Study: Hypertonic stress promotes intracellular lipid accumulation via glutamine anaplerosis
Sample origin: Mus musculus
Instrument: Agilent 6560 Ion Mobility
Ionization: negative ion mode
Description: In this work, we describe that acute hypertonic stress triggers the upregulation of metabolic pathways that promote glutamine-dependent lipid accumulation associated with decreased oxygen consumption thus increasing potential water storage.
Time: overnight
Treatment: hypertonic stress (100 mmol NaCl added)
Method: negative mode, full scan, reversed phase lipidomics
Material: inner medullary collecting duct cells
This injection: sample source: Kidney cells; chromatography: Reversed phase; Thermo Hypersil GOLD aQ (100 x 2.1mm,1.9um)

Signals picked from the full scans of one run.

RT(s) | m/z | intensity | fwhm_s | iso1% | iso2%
67 | 241.0830 | 3.5e5 | 8 | 15 | -
67 | 266.0890 | 1.2e5 | 7 | - | -
67 | 251.0784 | 1.1e5 | 7 | 14 | -
67 | 243.0623 | 9.1e4 | 7 | 12 | -
67 | 282.0843 | 7.7e4 | 7 | 16 | -
67 | 181.9914 | 3.6e4 | 8 | 11 | -
67 | 150.0421 | 3.5e4 | 8 | - | -
68 | 267.0766 | 1.2e5 | 8 | 13 | -
69 | 164.0715 | 5.5e4 | 8 | 13 | -
76 | 242.1760 | 1.7e5 | 7 | 15 | -
77 | 369.2282 | 3.1e4 | 9 | 22 | -
79 | 353.2332 | 7.9e4 | 9 | 21 | -
84 | 248.9725 | 9.2e4 | 48 | - | -
84 | 374.2448 | 4.3e4 | 8 | 27 | -
84 | 333.2068 | 3.8e4 | 8 | 24 | -
86 | 283.1107 | 3.4e4 | 7 | 17 | -
89 | 293.1757 | 1.3e5 | 8 | 19 | -
89 | 236.1053 | 8.0e4 | 8 | 15 | -
89 | 329.0466 | 6.8e4 | 6 | 20 | 10
90 | 221.1546 | 3.7e4 | 9 | 17 | -
200 | 265.1476 | 3.8e4 | 19 | 18 | -
202 | 297.1527 | 6.6e4 | 18 | 18 | -
222 | 522.3279 | 7.3e4 | 13 | - | -
226 | 311.1686 | 3.2e5 | 14 | 20 | 6
227 | 498.2625 | 8.2e4 | 16 | 32 | 6
229 | 772.5031 | 8.4e4 | 10 | 47 | 18
229 | 319.2276 | 6.4e4 | 17 | 22 | -
233 | 780.5622 | 4.6e4 | 11 | 46 | 20
236 | 460.3283 | 2.3e6 | 15 | 25 | 5
236 | 921.6626 | 4.0e5 | 12 | 54 | 17
236 | 112.9853 | 2.3e5 | 23 | 3 | -
236 | 523.3236 | 1.9e5 | 15 | 28 | 7
236 | 967.6674 | 8.4e4 | 12 | 54 | 19
236 | 574.3203 | 6.9e4 | 20 | 31 | -
237 | 506.3368 | 2.6e7 | 19 | 50 | 9
237 | 496.3044 | 8.8e4 | 17 | 31 | 40
239 | 619.2885 | 4.5e4 | 16 | 35 | -
239 | 973.6329 | 3.2e4 | 10 | 54 | 20
240 | 512.2993 | 8.3e4 | 13 | 32 | 7
245 | 999.6490 | 5.0e4 | 16 | 58 | 20
246 | 985.6121 | 4.0e4 | 12 | 58 | 25
248 | 474.2626 | 4.5e4 | 17 | 31 | -
248 | 786.5187 | 4.4e4 | 12 | 46 | 18
249 | 612.3303 | 7.8e4 | 14 | 36 | -
250 | 295.2275 | 3.2e4 | 14 | 18 | -
251 | 325.1844 | 3.2e5 | 16 | 21 | 6
252 | 293.1791 | 5.6e4 | 10 | 17 | -
254 | 538.3151 | 4.6e5 | 18 | 31 | 6
254 | 478.2938 | 7.7e4 | 16 | 29 | 5
254 | 389.2555 | 3.5e4 | 11 | 30 | -
255 | 524.2785 | 6.3e5 | 17 | 31 | -
255 | 450.2625 | 1.8e5 | 24 | 24 | -
255 | 135.0310 | 4.3e4 | 20 | - | -
255 | 961.6122 | 3.1e4 | 21 | 51 | 18
258 | 588.3305 | 1.7e5 | 20 | 31 | -
264 | 498.3198 | 4.0e4 | 10 | 31 | -
265 | 500.2786 | 1.4e6 | 19 | 27 | 5
265 | 520.3487 | 3.5e4 | 12 | 30 | -
265 | 1001.5626 | 3.2e4 | 14 | 50 | 20
267 | 614.3458 | 5.8e4 | 21 | 35 | -
268 | 564.3304 | 1.0e5 | 16 | 34 | 8
274 | 526.2949 | 2.8e5 | 21 | 30 | -
275 | 621.3042 | 9.4e4 | 12 | 34 | -
275 | 476.2780 | 7.4e4 | 25 | 26 | -
275 | 524.3349 | 4.3e4 | 14 | 29 | -
281 | 339.1999 | 2.3e5 | 15 | 21 | 7
282 | 483.2726 | 4.4e4 | 11 | 25 | -
284 | 597.3042 | 9.3e4 | 12 | 33 | 7
284 | 417.2103 | 3.5e4 | 17 | 26 | -
288 | 590.3461 | 1.1e5 | 12 | 34 | 8
291 | 522.2835 | 6.8e4 | 23 | 26 | -
293 | 509.2883 | 1.3e5 | 12 | 27 | 5
295 | 534.3646 | 1.8e5 | 12 | 31 | 7
295 | 616.3613 | 4.5e4 | 21 | 37 | -
297 | 502.2937 | 2.3e5 | 23 | 27 | 6
298 | 1061.6768 | 5.6e4 | 9 | 60 | 23
299 | 540.3309 | 2.8e6 | 9 | 27 | 5
299 | 480.3093 | 3.5e5 | 10 | 28 | 5
299 | 1035.6617 | 8.1e4 | 7 | 57 | 20
303 | 528.3093 | 2.2e5 | 22 | - | -
303 | 473.2825 | 2.0e5 | 9 | 29 | 6
305 | 489.2770 | 1.0e5 | 10 | 29 | 7
306 | 594.3411 | 4.6e4 | 11 | 36 | -
306 | 1068.7211 | 3.8e4 | 8 | 54 | 18
308 | 452.2784 | 3.4e5 | 10 | 26 | 4
308 | 1006.6843 | 5.1e4 | 17 | 56 | 19
309 | 573.3904 | 3.9e6 | 10 | 27 | 6
309 | 513.3691 | 3.5e5 | 11 | 27 | 5
309 | 1101.7806 | 1.3e5 | 8 | 60 | 20
310 | 572.3837 | 2.2e5 | 10 | - | -
310 | 1094.7369 | 1.5e5 | 9 | 56 | 19
311 | 566.3466 | 2.3e6 | 11 | 28 | 6
311 | 506.3265 | 2.8e5 | 13 | 28 | -
312 | 1087.6929 | 5.0e4 | 9 | 58 | 20
315 | 529.3125 | 6.9e4 | 22 | - | -
318 | 485.3382 | 1.0e6 | 9 | 25 | 4
318 | 484.3311 | 6.0e4 | 10 | - | -
319 | 964.6379 | 3.2e4 | 9 | 60 | 20
320 | 478.2944 | 1.3e6 | 11 | 25 | -
323 | 578.3540 | 7.5e4 | 10 | 32 | -
323 | 301.2171 | 6.7e4 | 10 | 24 | -
326 | 417.2856 | 4.7e4 | 10 | - | -
327 | 524.3356 | 2.5e5 | 9 | 29 | -
327 | 592.3615 | 7.9e4 | 19 | 33 | -
327 | 464.3143 | 4.3e4 | 9 | 28 | -
333 | 526.3517 | 2.7e6 | 10 | 27 | 5
333 | 466.3302 | 3.0e5 | 10 | 29 | 5
333 | 1007.7031 | 8.6e4 | 8 | 52 | 17
336 | 409.2724 | 7.0e4 | 10 | 24 | -
338 | 436.2834 | 5.1e5 | 10 | 25 | -
338 | 443.3010 | 7.6e4 | 11 | 29 | 6
338 | 550.3510 | 5.4e4 | 11 | 33 | -
339 | 599.3201 | 5.0e5 | 10 | 31 | 7
343 | 438.2992 | 6.5e5 | 10 | 23 | 4
344 | 552.3673 | 9.4e5 | 10 | 29 | 6
344 | 492.3455 | 9.5e4 | 10 | 29 | 6
347 | 504.3092 | 1.0e5 | 26 | 31 | -
349 | 489.2772 | 1.6e5 | 10 | 29 | 8
350 | 462.2988 | 1.8e5 | 10 | 25 | -
350 | 524.2995 | 7.4e4 | 18 | 29 | -
350 | 277.2171 | 7.0e4 | 9 | 21 | -
351 | 511.3037 | 3.8e4 | 9 | - | -
354 | 464.3146 | 3.9e5 | 11 | 27 | -
355 | 327.2331 | 5.8e5 | 8 | 25 | 3
355 | 530.3249 | 1.5e5 | 22 | 31 | 8
355 | 283.2430 | 1.2e5 | 9 | 22 | -
358 | 568.3618 | 1.4e5 | 9 | - | -
366 | 253.2172 | 1.1e5 | 18 | 20 | -
366 | 523.3486 | 5.4e4 | 10 | 33 | -
373 | 303.2332 | 1.3e6 | 9 | 22 | 3
374 | 826.5959 | 5.8e4 | 8 | 52 | 16
375 | 568.3625 | 2.0e6 | 9 | 27 | 6
375 | 508.3407 | 1.8e5 | 10 | 29 | 6
375 | 1091.7241 | 4.1e4 | 8 | 61 | 22
383 | 329.2486 | 2.5e5 | 9 | 23 | 4
384 | 594.3775 | 2.0e5 | 11 | 33 | 9
385 | 480.3099 | 1.8e6 | 10 | 25 | 4
385 | 961.6252 | 4.9e4 | 8 | 51 | 19
389 | 279.2328 | 1.1e5 | 16 | 22 | -
394 | 506.3259 | 1.3e5 | 32 | 33 | -
396 | 463.2886 | 4.0e4 | 9 | 34 | -
407 | 329.2485 | 7.2e4 | 7 | 25 | -
408 | 552.3665 | 3.7e4 | 11 | 35 | -
409 | 279.2327 | 1.4e5 | 8 | 21 | -
415 | 554.3829 | 6.0e5 | 10 | 32 | 7
415 | 494.3613 | 5.8e4 | 9 | 28 | -
416 | 305.2485 | 1.3e5 | 11 | 23 | -
417 | 532.3405 | 8.2e4 | 13 | - | -
421 | 464.3145 | 1.4e5 | 11 | 26 | -
426 | 466.3301 | 3.2e5 | 10 | 27 | 5
433 | 305.2488 | 4.7e5 | 8 | 24 | 3
434 | 639.5739 | 5.4e4 | 8 | 39 | -
438 | 331.2641 | 1.4e5 | 8 | 23 | -
440 | 255.2330 | 2.6e5 | 9 | 18 | -
451 | 325.1844 | 6.2e4 | 9 | 23 | -
451 | 655.4209 | 4.6e4 | 8 | 46 | -
451 | 185.0277 | 3.8e4 | 9 | - | -
452 | 281.2488 | 8.4e5 | 10 | 20 | 3
452 | 473.2820 | 8.0e4 | 24 | 32 | 14
452 | 311.1687 | 5.2e4 | 9 | 24 | 20
453 | 113.0606 | 3.1e4 | 32 | - | -
460 | 596.3929 | 5.8e4 | 9 | 36 | -
463 | 465.3046 | 5.2e5 | 9 | 30 | 9
470 | 307.2641 | 1.5e5 | 8 | 21 | -
473 | 465.4310 | 3.5e4 | 16 | 36 | -
474 | 622.4084 | 5.0e4 | 15 | 39 | -
484 | 269.2487 | 3.1e5 | 9 | 19 | 2
485 | 534.3563 | 1.5e5 | 10 | 30 | 7
501 | 333.2799 | 4.8e4 | 8 | 25 | -
502 | 492.3458 | 5.5e4 | 10 | 31 | -
529 | 283.2645 | 3.9e5 | 8 | 21 | 3
529 | 473.2820 | 4.5e4 | 18 | 33 | 15
537 | 309.2798 | 1.2e5 | 9 | 23 | -
554 | 650.4395 | 3.7e4 | 13 | 41 | -
573 | 297.2800 | 8.6e5 | 8 | 19 | 2
573 | 248.9726 | 1.7e5 | 295 | - | -
573 | 473.2820 | 6.8e4 | 12 | 30 | 14
573 | 325.1845 | 4.4e4 | 7 | - | -
573 | 311.1687 | 4.2e4 | 7 | - | -
573 | 165.0189 | 3.8e4 | 7 | - | -
573 | 113.0606 | 3.6e4 | 13 | - | -
573 | 185.0276 | 3.3e4 | 7 | - | -
573 | 865.5021 | 3.3e4 | 9 | 59 | 25
574 | 655.4211 | 1.0e5 | 6 | 42 | 12
584 | 791.4865 | 3.1e4 | 19 | - | -
588 | 836.5648 | 4.4e4 | 9 | 52 | -
596 | 507.4777 | 4.0e4 | 13 | 40 | -
607 | 862.5801 | 3.7e4 | 25 | 54 | 17
610 | 717.4710 | 3.8e4 | 21 | 44 | 15
617 | 311.2952 | 3.4e4 | 7 | 21 | -
622 | 337.3108 | 4.1e4 | 12 | 24 | -
628 | 776.4979 | 1.4e5 | 8 | 43 | 16
629 | 905.5174 | 3.6e4 | 9 | 53 | 21
630 | 720.4805 | 3.4e4 | 9 | 43 | -
632 | 855.5017 | 4.2e4 | 20 | 48 | -
635 | 691.4547 | 4.5e4 | 8 | 40 | -
636 | 652.4552 | 5.2e4 | 9 | 39 | -
639 | 793.5017 | 5.3e4 | 18 | 53 | -
642 | 717.4709 | 3.8e5 | 8 | 43 | -
642 | 767.4863 | 7.2e4 | 9 | 49 | -
648 | 819.5175 | 2.9e5 | 16 | 52 | -
652 | 526.4476 | 2.7e5 | 8 | 37 | 8
652 | 480.4420 | 4.2e4 | 7 | 36 | -
653 | 822.5287 | 1.3e5 | 9 | 45 | 17
655 | 743.4864 | 2.6e5 | 9 | 45 | -
667 | 537.4880 | 4.1e4 | 14 | 37 | -
667 | 595.5274 | 3.2e4 | 14 | 45 | -
667 | 512.3960 | 3.1e4 | 6 | - | -
668 | 848.5446 | 1.7e5 | 18 | 53 | 17
668 | 1238.7702 | 3.8e4 | 6 | 85 | -
668 | 607.5628 | 3.6e4 | 11 | 44 | -
668 | 864.5941 | 3.3e4 | 8 | - | -
669 | 1175.7747 | 2.1e5 | 6 | 77 | 33
669 | 760.4949 | 1.2e5 | 10 | 51 | -
669 | 819.5162 | 9.1e4 | 9 | 55 | -
669 | 738.5070 | 6.7e4 | 7 | 63 | -
669 | 113.0606 | 5.9e4 | 11 | - | -
669 | 762.5053 | 5.6e4 | 8 | 48 | -
669 | 173.0454 | 5.6e4 | 12 | - | -
669 | 635.5611 | 5.3e4 | 12 | 47 | -
670 | 745.5027 | 6.4e6 | 7 | 42 | 10
670 | 769.5025 | 5.9e5 | 7 | 48 | -
670 | 821.5334 | 5.5e5 | 8 | 52 | 17
670 | 719.4870 | 4.7e5 | 7 | 39 | 11
670 | 722.4973 | 2.8e5 | 8 | 45 | 12
670 | 881.5178 | 2.7e5 | 6 | 52 | 20
670 | 845.5331 | 1.4e5 | 9 | 56 | -
670 | 739.4669 | 6.9e4 | 5 | 45 | -
670 | 325.1845 | 4.6e4 | 11 | 27 | -
670 | 757.5020 | 3.9e4 | 9 | - | -
670 | 185.0282 | 3.6e4 | 11 | - | -
671 | 795.5181 | 7.6e5 | 8 | 47 | -
671 | 531.3501 | 2.1e5 | 8 | 32 | 9
671 | 783.5228 | 8.6e4 | 8 | 56 | -
671 | 776.5436 | 6.5e4 | 7 | 52 | -
671 | 530.3529 | 5.1e4 | 8 | - | -
671 | 718.4783 | 4.4e4 | 7 | - | -
671 | 311.1686 | 4.2e4 | 11 | - | -
671 | 808.5438 | 3.3e4 | 8 | 73 | -
671 | 758.5265 | 3.3e4 | 8 | 57 | -
672 | 797.5315 | 3.8e5 | 7 | - | -
672 | 782.5327 | 7.7e4 | 7 | - | -
672 | 847.5463 | 7.1e4 | 9 | - | -
672 | 710.4756 | 6.8e4 | 7 | 48 | -
672 | 764.5220 | 5.2e4 | 7 | - | -
672 | 504.3540 | 3.3e4 | 10 | - | -
673 | 771.5180 | 1.8e6 | 7 | 48 | 12
673 | 798.5313 | 4.5e5 | 9 | 40 | 12
673 | 831.5022 | 2.8e5 | 7 | 47 | -
673 | 112.9853 | 1.8e5 | 21 | - | -
673 | 731.4865 | 1.5e5 | 6 | 51 | 16
673 | 505.3508 | 1.3e5 | 10 | 36 | 9
673 | 473.2817 | 7.0e4 | 21 | 29 | 19
673 | 833.5204 | 5.4e4 | 8 | 39 | 21
673 | 874.5607 | 5.3e4 | 9 | 55 | 27
673 | 765.4861 | 5.0e4 | 4 | - | -
673 | 785.5367 | 4.0e4 | 8 | 72 | -
673 | 766.5345 | 3.1e4 | 9 | 61 | -
674 | 719.5329 | 2.8e5 | 9 | 43 | 12
674 | 907.5331 | 2.4e5 | 7 | 55 | 18
674 | 551.5031 | 3.8e4 | 13 | 41 | -
674 | 479.3516 | 3.3e4 | 11 | - | -
677 | 165.0191 | 8.4e4 | 6 | - | -
679 | 1354.7825 | 7.9e4 | 9 | 77 | 33
681 | 745.5495 | 1.0e6 | 9 | 42 | 11
683 | 867.5373 | 3.1e4 | 18 | - | -
687 | 748.5134 | 1.3e6 | 10 | 41 | 11
687 | 778.5135 | 2.5e5 | 8 | 44 | 17
687 | 736.4917 | 2.4e5 | 8 | 48 | 14
689 | 857.5183 | 7.5e5 | 9 | 49 | 15
689 | 807.5020 | 1.5e5 | 17 | 44 | 14
689 | 742.5465 | 7.6e4 | 8 | 50 | 14
691 | 824.5441 | 3.1e5 | 23 | 51 | -
691 | 718.4808 | 5.7e4 | 8 | - | -
692 | 774.5291 | 1.8e6 | 20 | 45 | 12
693 | 842.5180 | 3.0e4 | 7 | 51 | -
694 | 549.5247 | 1.1e5 | 12 | 40 | -
695 | 883.5341 | 1.3e6 | 10 | 49 | 15
695 | 744.4965 | 5.2e4 | 9 | - | -
695 | 808.5464 | 4.6e4 | 9 | 59 | 21
696 | 833.5179 | 3.4e5 | 22 | 48 | 14
698 | 797.5332 | 1.8e5 | 23 | - | -
698 | 686.4761 | 1.6e5 | 9 | 43 | -
698 | 365.3422 | 4.7e4 | 8 | 27 | -
700 | 719.4878 | 1.7e5 | 9 | 58 | -
701 | 760.4939 | 1.9e5 | 8 | 51 | -
703 | 762.5085 | 1.3e5 | 9 | 45 | -
703 | 754.5019 | 8.8e4 | 8 | 50 | 15
703 | 1475.0330 | 3.3e4 | 8 | 85 | 42
704 | 745.5029 | 2.5e6 | 9 | 43 | -
704 | 795.5177 | 3.5e4 | 12 | 57 | -
704 | 847.5481 | 3.4e4 | 17 | - | -
705 | 786.5104 | 7.4e4 | 9 | 47 | -
705 | 813.4899 | 3.5e4 | 10 | 51 | -
706 | 563.4681 | 3.7e4 | 7 | 38 | -
706 | 845.5189 | 3.2e4 | 9 | 53 | -
707 | 736.5096 | 7.9e4 | 7 | 44 | -
707 | 780.5186 | 5.4e4 | 13 | 54 | 61
708 | 812.5437 | 3.8e4 | 9 | 57 | 21
709 | 823.5484 | 6.2e4 | 20 | - | -
712 | 733.5496 | 4.1e5 | 8 | 45 | 11
713 | 694.4812 | 1.5e5 | 8 | 43 | -
714 | 771.5184 | 1.0e6 | 9 | 45 | -
714 | 732.4840 | 1.1e5 | 25 | 46 | -
714 | 579.5351 | 5.9e4 | 25 | 41 | -
716 | 747.5178 | 5.2e5 | 18 | - | -
717 | 828.5627 | 1.6e6 | 8 | 45 | 12
717 | 850.5605 | 1.2e6 | 9 | 49 | 15
717 | 708.5179 | 7.0e4 | 10 | 45 | 12
717 | 871.5347 | 5.4e4 | 14 | 56 | 18
718 | 758.5000 | 9.8e4 | 30 | - | -
718 | 784.5470 | 7.1e4 | 11 | 65 | 26
719 | 1109.6938 | 7.8e4 | 8 | 61 | 24
719 | 1063.6884 | 3.8e4 | 8 | 60 | 23
721 | 876.5758 | 5.1e5 | 10 | 54 | 17
721 | 736.4925 | 3.4e5 | 7 | 46 | -
721 | 833.5182 | 2.9e5 | 8 | - | -
721 | 843.5387 | 2.0e5 | 8 | 51 | 15
722 | 762.5131 | 6.4e5 | 8 | 50 | -
722 | 554.4789 | 1.2e5 | 8 | 38 | 9
723 | 773.5339 | 2.0e6 | 17 | - | -
724 | 847.5344 | 3.7e4 | 13 | - | -
725 | 800.5458 | 6.6e5 | 35 | 47 | -
725 | 869.5545 | 5.3e5 | 9 | 52 | 17
725 | 788.5320 | 4.0e5 | 12 | 50 | 16
725 | 808.5414 | 1.1e5 | 12 | 49 | -
726 | 580.4949 | 2.6e5 | 8 | 40 | 9
727 | 740.5468 | 7.6e6 | 8 | 40 | 9
727 | 1482.0974 | 2.1e5 | 6 | 86 | 43
727 | 909.5490 | 1.4e5 | 9 | 52 | -
727 | 1515.0839 | 9.0e4 | 7 | 88 | 46
727 | 1496.0856 | 3.1e4 | 9 | 82 | 44
728 | 720.4976 | 8.4e5 | 8 | 47 | -
728 | 739.5395 | 4.2e5 | 8 | - | -
728 | 1462.0481 | 4.7e4 | 6 | 85 | 47
728 | 767.5001 | 4.7e4 | 7 | 50 | 19
729 | 750.5126 | 6.5e4 | 6 | 46 | -
730 | 712.4918 | 9.9e4 | 9 | 43 | -
731 | 746.5125 | 3.2e5 | 9 | - | -
731 | 661.5197 | 6.7e4 | 7 | 48 | -
732 | 734.5339 | 1.9e5 | 18 | 45 | 13
732 | 759.5165 | 1.2e5 | 9 | - | -
732 | 793.5208 | 5.0e4 | 16 | - | -
732 | 473.3999 | 4.6e4 | 7 | 36 | -
733 | 927.5216 | 3.2e4 | 7 | 59 | -
734 | 859.5345 | 2.0e6 | 8 | 48 | 15
734 | 810.5648 | 3.0e5 | 8 | 50 | 15
734 | 760.5474 | 1.9e5 | 11 | 46 | -
734 | 814.5590 | 4.2e4 | 16 | - | -
734 | 732.5026 | 3.9e4 | 5 | - | -
735 | 836.5799 | 1.4e5 | 9 | 58 | -
736 | 819.5369 | 5.1e4 | 16 | 48 | -
736 | 894.5473 | 4.1e4 | 7 | - | -
737 | 826.5608 | 2.9e6 | 7 | 49 | 14
737 | 750.5297 | 2.8e6 | 7 | 43 | 11
737 | 722.5086 | 1.1e5 | 17 | 41 | 13
737 | 1532.0904 | 7.1e4 | 6 | 94 | -
737 | 818.5191 | 4.1e4 | 6 | - | -
737 | 1456.0610 | 3.7e4 | 5 | 80 | 40
737 | 1591.0821 | 3.5e4 | 7 | 94 | -
737 | 1608.1188 | 3.2e4 | 6 | 108 | 71
738 | 852.5764 | 1.1e6 | 9 | 51 | 15
738 | 1558.1048 | 1.2e5 | 6 | 96 | -
739 | 1482.0781 | 1.3e5 | 5 | 84 | 42
739 | 878.5909 | 1.2e5 | 9 | 53 | 23
739 | 844.5331 | 7.4e4 | 8 | - | -
740 | 776.5452 | 8.3e6 | 9 | 42 | 11
740 | 1508.0905 | 2.4e5 | 7 | 97 | 47
740 | 1584.1193 | 6.3e4 | 8 | 103 | -
740 | 663.5353 | 4.4e4 | 6 | 46 | 16
740 | 1529.1238 | 4.0e4 | 7 | 98 | -
741 | 738.5082 | 9.0e5 | 7 | 45 | -
741 | 799.5495 | 5.6e5 | 20 | - | -
741 | 1453.1054 | 5.8e4 | 6 | 85 | 46
741 | 1470.0544 | 5.2e4 | 7 | 94 | -
741 | 708.4976 | 3.8e4 | 8 | 47 | 12
742 | 1479.1101 | 3.7e5 | 7 | 92 | 42
742 | 1441.0725 | 5.1e4 | 7 | 88 | 44
742 | 1555.1383 | 3.5e4 | 8 | 98 | 51
743 | 747.5661 | 7.7e6 | 9 | 43 | 10
743 | 1450.1291 | 2.3e5 | 7 | 89 | 41
743 | 687.5443 | 1.2e5 | 9 | - | -
743 | 825.5658 | 9.5e4 | 14 | - | -
743 | 809.5176 | 7.2e4 | 8 | 52 | -
743 | 815.5538 | 6.8e4 | 11 | 45 | 15
744 | 911.5649 | 2.4e5 | 8 | 54 | 18
744 | 1497.0659 | 3.9e4 | 19 | - | -
745 | 1505.1226 | 1.8e5 | 7 | 91 | 43
745 | 1588.1143 | 1.8e5 | 6 | 98 | 48
745 | 834.5635 | 1.5e5 | 10 | - | -
745 | 1617.0932 | 9.9e4 | 11 | 96 | -
745 | 1485.1991 | 7.9e4 | 6 | 90 | 43
745 | 1467.0872 | 4.6e4 | 8 | 91 | 46
746 | 885.5501 | 9.6e6 | 8 | 50 | 14
746 | 1643.1084 | 9.4e4 | 8 | 103 | 54
746 | 1623.1844 | 4.7e4 | 7 | 102 | 54
746 | 1538.1065 | 3.2e4 | 14 | 82 | -
747 | 782.6381 | 1.6e6 | 8 | 46 | 11
747 | 764.5239 | 8.7e5 | 10 | 46 | 14
747 | 781.6310 | 6.9e4 | 9 | - | -
